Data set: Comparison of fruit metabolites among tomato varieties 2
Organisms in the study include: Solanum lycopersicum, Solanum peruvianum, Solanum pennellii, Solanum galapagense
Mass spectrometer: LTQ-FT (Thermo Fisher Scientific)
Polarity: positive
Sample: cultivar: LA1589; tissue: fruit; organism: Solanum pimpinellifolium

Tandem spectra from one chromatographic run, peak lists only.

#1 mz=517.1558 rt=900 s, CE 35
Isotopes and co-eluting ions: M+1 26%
+++ [over 50%] at m/z 163.165, 324.858.
+ [up to 15%] at m/z 306.999.

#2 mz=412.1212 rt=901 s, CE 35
+++ [over 50%] at m/z 235.099, 308.159, 346.090, 364.062.
++ [15 to 50%] at m/z 282.914, 343.940.
+ [up to 15%] at m/z 179.149, 217.118, 393.989, 400.316.

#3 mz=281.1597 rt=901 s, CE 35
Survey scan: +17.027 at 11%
+++ [over 50%] at m/z 191.199, 200.197, 235.048, 237.128, 245.167, 246.042, 253.263.
++ [15 to 50%] at m/z 109.019, 147.087, 160.140, 162.139, 163.143, 194.794, 199.201, 204.889, 211.111, 213.134, 217.043, 221.084, 223.016, 225.156, 231.247, 240.041, 262.858, 264.224, 265.158.
+ [up to 15%] at m/z 89.008, 118.856, 158.146, 183.171, 184.935, 189.227, 204.133, 237.958, 255.307, 259.917.

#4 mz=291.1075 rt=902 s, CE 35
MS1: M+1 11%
+++ [over 50%] at m/z 129.084.

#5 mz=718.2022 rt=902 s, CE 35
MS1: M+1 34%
+++ [over 50%] at m/z 273.091, 434.941, 555.911.
+ [up to 15%] at m/z 284.157, 315.093, 417.022, 596.899.

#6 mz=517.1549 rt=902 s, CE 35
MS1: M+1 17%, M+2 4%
+++ [over 50%] at m/z 163.093.
++ [15 to 50%] at m/z 324.979.
+ [up to 15%] at m/z 307.096, 324.169.

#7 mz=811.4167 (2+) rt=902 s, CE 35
+++ [over 50%] at m/z 736.896.
++ [15 to 50%] at m/z 666.517, 680.384, 788.508, 1165.555.
+ [up to 15%] at m/z 681.449, 722.816, 728.216, 737.871, 793.614, 1066.507, 1164.484, 1222.571.

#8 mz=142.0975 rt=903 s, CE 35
+++ [over 50%] at m/z 98.048.
++ [15 to 50%] at m/z 114.010, 125.142.
+ [up to 15%] at m/z 95.999.

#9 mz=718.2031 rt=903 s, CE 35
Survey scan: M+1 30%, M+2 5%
+++ [over 50%] at m/z 273.098, 434.931.
++ [15 to 50%] at m/z 555.876.
+ [up to 15%] at m/z 284.158, 417.077, 596.925.

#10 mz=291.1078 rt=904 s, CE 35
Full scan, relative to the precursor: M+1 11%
+++ [over 50%] at m/z 129.083.

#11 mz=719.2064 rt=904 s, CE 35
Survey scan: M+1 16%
+++ [over 50%] at m/z 273.129, 274.122, 436.024, 556.984.
++ [15 to 50%] at m/z 435.120, 555.932.
+ [up to 15%] at m/z 284.103, 285.076, 340.206, 418.118, 597.959.

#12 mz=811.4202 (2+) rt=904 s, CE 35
+++ [over 50%] at m/z 680.425, 737.044.
++ [15 to 50%] at m/z 722.999, 736.436, 1165.507.
+ [up to 15%] at m/z 665.883, 666.587, 728.050, 737.930, 788.328, 789.027, 793.332, 794.077, 802.006, 1065.534, 1066.457, 1164.501, 1166.535, 1222.500.

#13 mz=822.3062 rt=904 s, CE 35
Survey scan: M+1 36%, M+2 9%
+++ [over 50%] at m/z 498.209.
++ [15 to 50%] at m/z 480.198, 804.176.
+ [up to 15%] at m/z 321.065, 336.207, 338.997, 444.157, 462.187, 660.295, 786.277.

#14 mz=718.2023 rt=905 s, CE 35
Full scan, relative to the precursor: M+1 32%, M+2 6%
+++ [over 50%] at m/z 273.155.
++ [15 to 50%] at m/z 434.911, 555.976.
+ [up to 15%] at m/z 284.127, 417.135, 596.944.

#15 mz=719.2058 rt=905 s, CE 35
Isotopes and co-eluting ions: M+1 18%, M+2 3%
+++ [over 50%] at m/z 273.139, 274.093.
++ [15 to 50%] at m/z 435.037, 436.001, 556.008, 557.007.
+ [up to 15%] at m/z 284.094, 418.182, 597.958.

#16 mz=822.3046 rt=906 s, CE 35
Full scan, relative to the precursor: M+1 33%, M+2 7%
+++ [over 50%] at m/z 498.182.
++ [15 to 50%] at m/z 462.085, 480.229, 804.160.
+ [up to 15%] at m/z 250.135, 321.160, 339.160, 444.178, 624.122, 642.191, 660.075.

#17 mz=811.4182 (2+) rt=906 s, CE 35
+++ [over 50%] at m/z 736.933.
++ [15 to 50%] at m/z 680.228, 723.028, 1165.546.
+ [up to 15%] at m/z 666.350, 681.049, 737.861, 788.337, 788.977, 793.578, 1066.513, 1164.490, 1166.638, 1222.498.

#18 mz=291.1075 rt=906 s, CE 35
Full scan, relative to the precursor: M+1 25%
+++ [over 50%] at m/z 129.060, 273.133.
++ [15 to 50%] at m/z 217.023, 227.160, 237.280, 245.070, 255.290.
+ [up to 15%] at m/z 147.140, 175.127, 200.182, 224.996, 231.135, 233.266, 235.042, 249.728, 261.135, 274.220, 281.739, 285.026.

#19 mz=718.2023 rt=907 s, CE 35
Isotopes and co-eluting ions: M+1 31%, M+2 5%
+++ [over 50%] at m/z 273.130.
++ [15 to 50%] at m/z 435.003, 555.900.
+ [up to 15%] at m/z 597.002.

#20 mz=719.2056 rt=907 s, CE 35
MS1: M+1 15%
+++ [over 50%] at m/z 273.150, 274.142.
++ [15 to 50%] at m/z 435.051, 435.942, 556.995.
+ [up to 15%] at m/z 284.247, 418.162, 555.856, 598.057.

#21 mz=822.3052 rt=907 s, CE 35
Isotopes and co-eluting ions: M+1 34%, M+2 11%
+++ [over 50%] at m/z 498.116.
++ [15 to 50%] at m/z 339.050, 480.162, 804.231.
+ [up to 15%] at m/z 321.104, 444.151, 462.101, 660.124, 663.135.

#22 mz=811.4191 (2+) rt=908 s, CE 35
+++ [over 50%] at m/z 680.253, 736.779.
++ [15 to 50%] at m/z 681.056, 737.456, 788.581, 1165.514.
+ [up to 15%] at m/z 666.236, 667.136, 722.740, 728.330, 793.702, 1066.405, 1164.521, 1166.518, 1221.417, 1222.490, 1223.683.

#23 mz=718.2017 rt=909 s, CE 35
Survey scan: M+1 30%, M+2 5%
+++ [over 50%] at m/z 273.082.
++ [15 to 50%] at m/z 434.930, 555.979.
+ [up to 15%] at m/z 597.015.

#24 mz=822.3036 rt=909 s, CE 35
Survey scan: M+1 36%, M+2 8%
+++ [over 50%] at m/z 498.180.
++ [15 to 50%] at m/z 321.067, 338.970, 480.229, 663.133, 804.135.
+ [up to 15%] at m/z 286.249, 303.069, 444.149, 462.067, 624.289, 642.097, 660.243, 786.208.

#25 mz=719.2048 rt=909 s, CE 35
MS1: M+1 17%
+++ [over 50%] at m/z 273.144, 274.207.
++ [15 to 50%] at m/z 434.913, 435.959, 557.049.
+ [up to 15%] at m/z 315.105, 418.214, 556.038, 598.088.

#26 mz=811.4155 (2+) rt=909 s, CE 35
+++ [over 50%] at m/z 680.403, 736.805.
++ [15 to 50%] at m/z 722.811, 737.553, 788.532, 1165.513.
+ [up to 15%] at m/z 666.266, 666.906, 723.519, 728.149, 793.667, 1065.473, 1066.535, 1164.440, 1166.506, 1222.597.

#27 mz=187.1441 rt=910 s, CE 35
+++ [over 50%] at m/z 143.063, 169.107.
++ [15 to 50%] at m/z 115.062, 146.139, 159.127, 177.896.
+ [up to 15%] at m/z 83.078, 88.103, 97.016, 131.129, 139.085, 140.043, 151.116, 156.179, 158.046, 164.061, 173.823, 178.925.

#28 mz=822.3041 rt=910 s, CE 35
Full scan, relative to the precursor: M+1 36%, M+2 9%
+++ [over 50%] at m/z 498.086.
++ [15 to 50%] at m/z 321.176, 338.958, 480.132, 804.082.
+ [up to 15%] at m/z 250.191, 303.176, 444.054, 462.115, 642.115, 660.138, 663.101, 786.292.

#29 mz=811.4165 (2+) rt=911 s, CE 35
+++ [over 50%] at m/z 736.752.
++ [15 to 50%] at m/z 680.233, 722.947, 737.493, 788.324, 1165.531.
+ [up to 15%] at m/z 666.202, 666.901, 681.003, 728.586, 789.010, 793.620, 802.078, 995.370, 1065.513, 1066.521, 1164.514, 1166.568, 1222.530.

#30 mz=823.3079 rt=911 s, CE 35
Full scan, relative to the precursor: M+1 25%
+++ [over 50%] at m/z 498.078, 499.133, 805.059.
++ [15 to 50%] at m/z 321.139, 322.155, 339.055, 340.134, 480.123, 481.235.
+ [up to 15%] at m/z 444.204, 445.170, 462.074, 463.164, 660.473, 661.294, 663.318, 664.171, 769.093, 787.313.

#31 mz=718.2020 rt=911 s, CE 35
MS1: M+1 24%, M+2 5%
+++ [over 50%] at m/z 273.104.
++ [15 to 50%] at m/z 434.919, 555.937.
+ [up to 15%] at m/z 417.035, 596.916.

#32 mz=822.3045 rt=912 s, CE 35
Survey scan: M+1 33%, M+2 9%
+++ [over 50%] at m/z 498.202.
++ [15 to 50%] at m/z 321.086, 338.967, 480.094, 663.030, 804.181.
+ [up to 15%] at m/z 444.116, 462.100, 642.158, 660.083, 786.144.

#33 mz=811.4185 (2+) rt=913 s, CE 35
+++ [over 50%] at m/z 736.773.
++ [15 to 50%] at m/z 666.408, 679.889, 680.513, 737.462, 788.350, 1165.525.
+ [up to 15%] at m/z 722.794, 723.475, 728.114, 789.105, 793.687, 802.207, 995.504, 1065.470, 1066.534, 1164.410, 1166.643, 1222.487.

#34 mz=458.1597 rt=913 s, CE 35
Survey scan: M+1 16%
+++ [over 50%] at m/z 308.081.
+ [up to 15%] at m/z 179.052, 328.974.

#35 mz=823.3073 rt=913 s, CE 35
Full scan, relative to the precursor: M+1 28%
+++ [over 50%] at m/z 498.079, 499.043.
++ [15 to 50%] at m/z 321.105, 322.096, 339.094, 340.095, 480.156, 481.257, 664.128, 805.202.
+ [up to 15%] at m/z 337.137, 444.371, 445.364, 462.184, 463.211, 466.094, 660.789, 663.219, 787.317.

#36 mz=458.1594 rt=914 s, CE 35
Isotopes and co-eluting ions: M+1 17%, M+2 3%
+++ [over 50%] at m/z 308.074.
+ [up to 15%] at m/z 179.076, 329.015.

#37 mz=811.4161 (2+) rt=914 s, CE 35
+++ [over 50%] at m/z 680.343, 736.811.
++ [15 to 50%] at m/z 737.514, 1165.512.
+ [up to 15%] at m/z 665.957, 666.594, 722.954, 728.482, 788.265, 788.889, 793.582, 1065.407, 1066.519, 1164.501, 1166.550, 1222.537.

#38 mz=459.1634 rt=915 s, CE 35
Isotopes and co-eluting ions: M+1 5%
+++ [over 50%] at m/z 308.092, 309.064.
+ [up to 15%] at m/z 179.070, 180.145, 330.123.

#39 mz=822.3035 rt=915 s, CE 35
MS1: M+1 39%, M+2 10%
+++ [over 50%] at m/z 498.206.
++ [15 to 50%] at m/z 321.012, 339.086, 480.211, 804.132.
+ [up to 15%] at m/z 250.113, 303.042, 444.077, 462.250, 642.244, 660.157, 663.046.

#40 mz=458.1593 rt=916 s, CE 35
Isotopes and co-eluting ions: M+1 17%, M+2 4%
+++ [over 50%] at m/z 308.063.
+ [up to 15%] at m/z 179.094, 328.949.
